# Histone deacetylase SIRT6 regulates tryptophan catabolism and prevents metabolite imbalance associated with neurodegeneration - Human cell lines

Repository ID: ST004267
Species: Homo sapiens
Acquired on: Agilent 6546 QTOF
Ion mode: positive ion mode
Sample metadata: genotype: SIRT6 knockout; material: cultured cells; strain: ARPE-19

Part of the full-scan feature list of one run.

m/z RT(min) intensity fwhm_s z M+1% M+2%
952.576 15.26 2.2e4 8 1 78 -
957.531 15.28 2.1e4 9 1 62 -
441.187 15.30 1.0e5 5 - - -
403.232 15.30 8.0e4 5 - - -
908.549 15.30 3.5e4 8 1 73 -
913.505 15.30 3.5e4 8 1 55 -
738.503 15.30 3.2e4 59 1 41 -
864.523 15.34 4.1e4 9 1 55 -
869.479 15.34 3.9e4 9 1 57 18
825.452 15.36 3.8e4 9 1 77 27
820.497 15.36 3.8e4 9 1 56 18
931.734 15.36 2.5e4 139 - - -
656.529 15.36 2.4e4 9 1 37 -
737.500 15.38 3.0e4 13 - - -
443.297 15.38 1.9e4 14 - - -
185.114 15.40 4.6e4 155 - - -
781.426 15.40 3.5e4 8 1 52 17
776.470 15.40 2.9e4 9 1 58 -
399.271 15.40 1.8e4 15 - - -
905.718 15.40 1.7e4 85 1 58 -
688.519 15.42 9.0e4 11 1 43 16
693.474 15.42 7.1e4 11 1 36 10
732.445 15.42 2.1e4 9 1 54 -
716.548 15.42 1.8e4 15 - - -
200.200 15.44 3.8e4 5 - - -
737.400 15.44 3.3e4 8 1 42 -
760.479 15.44 1.7e4 11 1 48 -
173.078 15.46 4.2e4 178 - - -
665.422 15.46 2.6e4 13 1 41 -
693.374 15.46 2.1e4 8 1 58 -
337.142 15.46 2.0e4 8 - - -
649.448 15.49 1.2e5 13 1 40 10
672.524 15.49 3.2e4 14 1 43 -
628.498 15.53 5.6e4 11 1 37 -
621.396 15.53 3.5e4 11 1 40 -
354.276 15.55 2.8e4 5 - - -
363.249 15.55 2.8e4 10 1 20 -
584.472 15.57 8.5e4 14 1 37 11
577.370 15.57 5.0e4 13 1 32 13
540.446 15.61 1.4e5 14 1 35 8
533.344 15.61 5.2e4 11 1 31 13
151.096 15.61 1.6e4 13 - - -
612.503 15.63 3.6e4 8 1 37 -
309.203 15.63 1.8e4 6 - - -
489.318 15.65 6.1e4 13 1 27 -
363.309 15.67 4.2e4 13 1 27 -
445.291 15.67 3.8e4 11 1 27 14
401.265 15.69 3.5e4 13 1 28 -
408.228 15.71 2.6e4 6 - - -
485.111 15.74 5.7e4 5 - - -
656.224 15.80 1.4e5 8 1 59 43
633.148 15.80 1.3e5 8 1 58 44
649.122 15.80 6.9e4 8 1 61 44
628.193 15.80 5.5e4 8 1 50 37
429.260 15.80 2.4e4 6 - - -
452.336 15.80 2.1e4 5 - - -
320.315 15.86 6.5e4 6 1 19 -
292.284 15.86 3.8e4 5 - - -
336.310 15.88 1.1e5 6 1 23 -
357.239 15.88 3.2e4 6 - - -
413.286 15.88 2.5e4 18 1 30 -
275.257 15.88 2.5e4 5 - - -
319.283 15.88 2.2e4 8 - - -
313.213 15.88 1.7e4 5 - - -
568.477 15.90 5.5e4 8 1 30 12
457.312 15.90 2.8e4 15 1 26 -
573.432 15.90 1.9e4 8 1 40 -
415.041 15.90 1.8e4 8 - - -
353.120 15.90 1.7e4 8 - - -
383.330 15.90 1.6e4 115 - - -
682.361 15.97 3.3e4 5 - - -
659.285 15.97 3.1e4 5 - - -
427.244 15.97 2.0e4 5 - - -
450.320 15.99 2.2e4 6 - - -
790.586 15.99 2.1e4 18 1 52 -
501.339 16.03 1.9e4 15 - - -
283.093 16.03 1.7e4 179 - - -
746.561 16.05 5.0e4 15 1 43 16
751.516 16.05 3.8e4 16 1 53 -
730.564 16.07 1.8e4 18 1 70 -
702.534 16.09 1.2e5 16 1 45 13
707.490 16.09 8.8e4 16 - - -
834.613 16.09 1.8e4 15 1 48 -
686.540 16.13 2.9e4 16 - - -
795.542 16.13 1.6e4 15 1 52 -
524.451 16.15 5.8e4 9 1 31 -
529.406 16.17 3.3e4 6 1 31 -
643.517 16.17 2.3e4 16 - - -
549.373 16.17 2.1e4 5 1 32 -
701.426 16.17 1.7e4 43 1 48 -
484.399 16.20 1.1e5 6 1 36 -
505.348 16.20 1.1e5 8 1 30 8
396.346 16.20 1.1e5 8 1 28 -
456.367 16.20 9.5e4 8 1 31 7
368.315 16.20 9.1e4 8 1 26 -
433.270 16.20 5.5e4 8 1 27 -
500.393 16.20 5.4e4 6 1 34 -
529.427 16.20 1.9e4 5 - - -
351.288 16.20 1.7e4 6 - - -
572.462 16.22 4.0e4 16 1 20 -
389.244 16.22 3.7e4 8 1 26 -
577.418 16.22 2.9e4 16 - - -
723.464 16.22 2.4e4 16 - - -
533.391 16.24 3.9e4 16 - - -
679.438 16.26 4.7e4 16 - - -
311.255 16.28 1.4e5 18 1 20 -
395.355 16.28 1.2e5 18 - - -
467.412 16.28 1.1e5 16 - - -
377.325 16.28 5.6e4 15 1 27 -
724.504 16.28 3.9e4 48 - - -
424.389 16.28 3.1e4 16 - - -
151.096 16.28 2.2e4 16 - - -
620.441 16.30 9.3e4 16 1 23 -
635.411 16.30 5.9e4 16 1 35 -
334.331 16.30 4.2e4 16 1 24 -
642.513 16.32 5.5e4 16 - - -
598.487 16.34 8.8e4 16 1 34 -
591.385 16.34 7.7e4 16 1 28 -
547.359 16.38 8.5e4 15 1 33 -
503.333 16.40 9.5e4 15 1 30 -
439.381 16.42 1.4e5 18 1 22 -
459.307 16.42 7.5e4 15 1 28 -
415.281 16.42 7.1e4 16 1 29 13
371.255 16.42 4.7e4 16 - - -
468.414 16.42 2.3e4 16 - - -
380.363 16.42 1.9e4 16 - - -
450.414 16.42 1.9e4 16 1 38 -
480.424 16.45 5.8e4 9 1 30 -
485.380 16.45 5.0e4 8 1 33 -
333.299 16.45 3.2e4 16 1 22 -
406.388 16.45 2.1e4 19 1 34 -
508.456 16.45 2.1e4 9 1 42 -
226.951 16.47 3.9e4 133 - - -
889.744 16.51 1.2e5 128 1 60 21
941.775 16.51 6.5e4 129 1 61 24
425.286 16.51 5.3e4 5 1 22 -
417.296 16.51 4.2e4 6 - - -
730.243 16.51 3.5e4 9 1 68 58
461.322 16.51 3.2e4 6 - - -
707.167 16.51 2.8e4 9 1 67 50
885.710 16.51 2.1e4 113 1 63 -
913.742 16.51 2.0e4 112 - - -
448.362 16.51 2.0e4 5 - - -
935.728 16.51 2.0e4 100 - - -
881.681 16.51 1.9e4 101 1 59 -
912.731 16.51 1.8e4 108 - - -
909.712 16.53 4.7e4 107 1 65 -
841.687 16.53 3.4e4 108 1 62 -
373.270 16.53 3.1e4 6 - - -
270.221 16.55 3.4e4 6 - - -
883.696 16.55 3.2e4 108 1 56 -
869.716 16.55 1.8e4 108 1 52 -
548.466 16.59 1.7e4 25 1 46 -
391.283 16.65 7.6e4 8 1 25 -
464.372 16.65 5.3e4 9 1 34 13
429.239 16.65 3.5e4 8 1 28 -
803.541 16.65 2.6e4 6 1 55 -
158.964 16.68 3.8e4 165 - - -
326.876 16.68 1.8e4 96 - - -
135.003 16.68 1.7e4 163 - - -
129.987 16.72 7.2e4 110 - - -
197.974 16.72 1.7e4 98 - - -
887.727 16.72 1.6e4 123 - - -
270.278 16.74 6.6e4 6 - - -
441.354 16.76 3.7e4 8 1 29 -
464.429 16.76 2.7e4 9 1 39 -
911.726 16.78 3.0e4 108 - - -
393.296 16.80 1.4e5 8 1 26 -
416.372 16.80 6.3e4 8 1 32 -
937.743 16.80 2.3e4 105 - - -
867.702 16.80 1.8e4 108 - - -
255.933 16.80 1.7e4 132 - - -
760.576 16.82 2.1e4 20 1 48 -
716.550 16.86 5.2e4 20 1 47 18
582.205 16.88 3.2e4 6 1 51 -
559.130 16.88 3.0e4 6 1 51 -
265.962 16.88 2.7e4 98 - - -
672.524 16.91 9.0e4 23 1 40 12
677.479 16.91 7.0e4 21 - - -
693.454 16.91 2.0e4 20 1 44 -
628.498 16.93 1.4e5 21 1 38 9
633.453 16.93 1.1e5 21 1 41 8
649.427 16.93 2.5e4 21 - - -
561.375 16.99 4.0e4 14 1 33 20
605.401 16.99 3.5e4 21 1 37 19
325.270 17.01 5.6e4 13 1 21 -
517.349 17.01 4.4e4 14 1 31 -
429.296 17.01 3.4e4 13 1 27 15
391.341 17.01 1.8e4 14 - - -
364.341 17.03 7.7e4 25 - - -
473.323 17.03 3.3e4 13 1 30 -
464.429 17.03 2.8e4 14 1 36 -
765.526 17.05 2.1e4 40 1 47 -
385.270 17.05 2.0e4 11 - - -
680.478 17.07 3.1e4 29 1 54 -
431.384 17.07 1.7e4 5 - - -
171.185 17.09 6.7e4 38 - - -
304.299 17.09 4.0e4 66 1 26 -
744.581 17.09 1.9e4 24 1 54 -
678.483 17.11 2.7e4 21 - - -
763.515 17.13 9.8e4 24 1 54 -
764.572 17.13 5.3e4 26 1 50 18
700.555 17.13 3.8e4 18 1 47 16
397.328 17.13 1.9e4 9 - - -
420.404 17.16 7.2e4 15 1 33 -
656.529 17.18 9.1e4 11 1 39 13
130.159 17.20 1.1e5 227 - - -
186.221 17.20 4.7e4 167 - - -
143.154 17.20 2.4e4 34 - - -
792.603 17.22 1.6e4 28 1 62 -
554.461 17.24 9.2e4 16 1 37 9
348.346 17.24 5.5e4 11 1 28 -
516.424 17.24 2.8e4 10 1 40 -
906.773 17.26 7.9e4 10 1 59 -
934.802 17.26 7.9e4 10 1 55 -
598.487 17.26 6.0e4 14 1 33 12
467.412 17.26 5.7e4 16 - - -
511.438 17.26 5.4e4 15 1 20 -
960.818 17.26 5.3e4 10 1 62 -
890.773 17.26 5.2e4 11 1 65 -
958.804 17.26 4.9e4 10 1 66 -
237.053 17.26 3.8e4 10 - - -
91.123 17.26 3.8e4 9 - - -
930.773 17.26 3.7e4 11 1 70 -
642.513 17.26 3.5e4 15 1 38 -
766.688 17.26 2.9e4 10 1 54 26
951.823 17.26 2.7e4 9 1 72 30
227.024 17.26 2.5e4 8 - - -
838.745 17.26 2.2e4 10 1 68 -
726.625 17.26 2.2e4 10 1 49 -
918.808 17.26 2.2e4 10 1 61 39
686.540 17.26 2.2e4 15 1 53 -
920.782 17.26 2.0e4 10 1 76 71
676.606 17.26 2.0e4 16 1 49 -
850.746 17.26 1.9e4 10 1 79 52
118.122 17.26 1.8e4 30 - - -
862.746 17.26 1.6e4 11 1 59 -
946.800 17.26 1.6e4 11 1 80 -
964.851 17.28 1.3e5 9 1 60 25
932.788 17.28 1.2e5 10 1 66 -
864.762 17.28 1.1e5 10 1 60 -
59.060 17.28 9.6e4 11 - - -
710.643 17.28 6.1e4 11 1 60 42
892.792 17.28 5.8e4 10 1 58 23
936.818 17.28 5.4e4 10 1 58 -
908.786 17.28 5.1e4 10 1 52 -
910.803 17.28 4.6e4 9 1 57 -
127.099 17.28 4.5e4 8 - - -
904.758 17.28 4.1e4 13 1 66 -
544.455 17.28 4.1e4 9 1 39 -
740.673 17.28 3.7e4 10 1 42 -
489.356 17.28 3.5e4 8 - - -
740.637 17.28 3.0e4 10 1 55 -
950.799 17.28 2.8e4 10 - - -
754.653 17.28 2.8e4 9 1 50 -
113.071 17.28 2.7e4 11 - - -
976.814 17.28 2.6e4 9 1 72 -
768.668 17.28 2.6e4 9 1 53 -
196.154 17.28 2.4e4 14 - - -
684.626 17.28 2.1e4 10 1 56 -
780.668 17.28 2.1e4 10 1 67 -
492.403 17.28 2.0e4 10 - - -
748.582 17.28 2.0e4 11 1 52 -
794.683 17.28 1.9e4 10 1 60 -
766.654 17.28 1.9e4 10 1 69 -
978.829 17.28 1.8e4 10 1 67 -
946.771 17.28 1.8e4 13 - - -
738.660 17.28 1.8e4 11 1 57 -
104.023 17.28 1.8e4 9 - - -
948.784 17.28 1.7e4 11 1 64 -
129.096 17.28 1.7e4 8 - - -
582.591 17.28 1.7e4 13 - - -
925.814 17.28 1.6e4 9 1 75 -
118.086 17.30 1.4e5 9 1 7 -
431.383 17.30 8.1e4 5 1 29 -
600.554 17.30 6.0e4 14 1 40 13
240.180 17.30 5.8e4 15 1 15 -
306.169 17.30 5.1e4 21 1 21 -
284.206 17.30 3.0e4 18 - - -
139.050 17.30 1.7e4 9 - - -
115.123 17.32 4.7e4 8 - - -
176.139 17.32 4.1e4 9 - - -
130.097 17.32 3.6e4 16 - - -
777.567 17.32 1.8e4 9 1 66 -
104.107 17.34 7.0e4 38 - - -
60.055 17.36 1.6e4 9 - - -
173.201 17.39 3.3e4 9 - - -
137.070 17.41 1.8e4 19 - - -
925.687 17.41 1.7e4 9 1 59 -
399.307 17.43 1.2e5 14 1 26 5
577.479 17.43 5.0e4 14 1 42 -
206.893 17.43 4.0e4 9 - - -
96.921 17.43 3.6e4 9 - - -
232.896 17.43 3.3e4 18 - - -
208.890 17.43 2.6e4 10 - - -
401.286 17.43 2.5e4 16 1 25 -
274.881 17.43 2.0e4 9 - - -
138.906 17.43 1.6e4 16 - - -
344.865 17.43 1.6e4 8 - - -
355.281 17.45 7.7e4 14 - - -
148.935 17.45 6.8e4 11 - - -
82.945 17.45 6.2e4 9 - - -
217.104 17.45 5.6e4 31 1 10 -
385.291 17.45 5.2e4 13 1 24 -
121.974 17.45 4.0e4 10 - - -
341.265 17.45 2.9e4 14 - - -
261.130 17.45 2.5e4 31 - - -
342.868 17.45 2.5e4 10 - - -
410.855 17.45 2.4e4 9 - - -
478.842 17.45 2.2e4 8 - - -
311.255 17.45 1.9e4 20 - - -
357.260 17.45 1.8e4 15 - - -
412.852 17.45 1.8e4 8 - - -
234.893 17.45 1.6e4 18 - - -
216.922 17.47 1.3e5 14 - - -
284.909 17.47 5.0e4 13 - - -
185.114 17.47 4.5e4 30 - - -
218.919 17.47 4.4e4 14 - - -
150.932 17.47 2.5e4 10 - - -
546.829 17.47 2.0e4 10 - - -
682.803 17.47 1.9e4 6 - - -
354.894 17.47 1.8e4 14 - - -
614.816 17.47 1.8e4 10 - - -
190.901 17.47 1.7e4 11 - - -
286.907 17.47 1.6e4 14 - - -
201.232 17.47 1.6e4 10 - - -
325.270 17.49 5.9e4 9 1 21 -
352.897 17.49 5.7e4 13 - - -
420.884 17.49 5.3e4 11 - - -
488.871 17.49 4.7e4 11 - - -
556.858 17.49 4.5e4 11 - - -
173.078 17.49 4.3e4 30 - - -
624.846 17.49 4.1e4 9 - - -
760.820 17.49 3.5e4 8 - - -
828.807 17.49 3.1e4 9 - - -
326.876 17.49 2.1e4 13 - - -
422.881 17.49 1.7e4 11 - - -
490.868 17.49 1.7e4 11 - - -
294.938 17.51 1.4e5 10 - - -
362.925 17.51 1.4e5 10 1 7 -
430.913 17.51 1.3e5 9 1 9 -
498.900 17.51 1.2e5 8 1 9 -
566.887 17.51 8.9e4 6 1 10 -
634.874 17.51 7.9e4 6 - - -
702.862 17.51 7.3e4 6 - - -
770.849 17.51 6.2e4 6 - - -
65.012 17.51 6.1e4 11 - - -
838.836 17.51 5.2e4 5 - - -
906.824 17.51 4.6e4 5 - - -
692.833 17.51 3.7e4 8 - - -
974.811 17.51 3.3e4 6 - - -
896.795 17.51 3.0e4 8 - - -
964.782 17.51 2.9e4 5 - - -
854.810 17.51 1.9e4 6 - - -
135.003 17.51 1.8e4 26 - - -
65.024 17.51 1.7e4 11 - - -
922.797 17.51 1.6e4 6 - - -
106.950 17.53 1.0e5 11 - - -
242.925 17.53 7.6e4 11 - - -
378.899 17.53 4.0e4 10 - - -
446.886 17.53 3.9e4 10 - - -
174.937 17.53 3.8e4 10 - - -
514.874 17.53 3.5e4 10 - - -
310.912 17.53 3.4e4 10 - - -
582.861 17.53 2.7e4 9 - - -
162.907 17.53 2.2e4 11 - - -
718.836 17.53 2.2e4 9 - - -
650.849 17.53 2.1e4 9 - - -
786.822 17.53 1.8e4 9 - - -
79.989 17.55 7.8e4 26 - - -
284.330 17.55 7.5e4 5 1 18 -
165.113 17.55 3.3e4 6 - - -
177.134 17.57 1.0e5 10 - - -
312.362 17.57 8.0e4 5 1 25 -
176.139 17.57 5.9e4 11 1 18 -
131.037 17.57 5.5e4 5 - - -
141.113 17.57 5.3e4 8 - - -
298.346 17.57 3.3e4 6 - - -
174.017 17.57 3.2e4 8 - - -
194.153 17.57 3.0e4 6 - - -
931.525 17.57 2.6e4 16 1 58 -
258.279 17.57 2.5e4 6 - - -
851.463 17.57 2.1e4 14 1 42 -
113.071 17.57 1.9e4 11 - - -
830.485 17.57 1.8e4 16 - - -
59.060 17.59 1.0e5 16 - - -
257.147 17.59 8.9e4 11 - - -
680.478 17.59 8.8e4 11 1 54 14
408.367 17.59 8.7e4 14 1 26 -
496.419 17.59 7.8e4 14 1 36 -
394.352 17.59 6.2e4 14 1 27 -
526.430 17.59 5.9e4 16 1 32 -
540.445 17.59 5.9e4 14 1 31 -
663.453 17.59 5.2e4 11 1 47 -
364.341 17.59 5.0e4 13 1 25 -
139.050 17.59 4.7e4 8 - - -
584.472 17.59 4.0e4 14 1 35 -
802.512 17.59 3.7e4 15 1 54 -
720.552 17.59 3.6e4 16 1 46 -
904.588 17.59 3.2e4 16 1 50 -
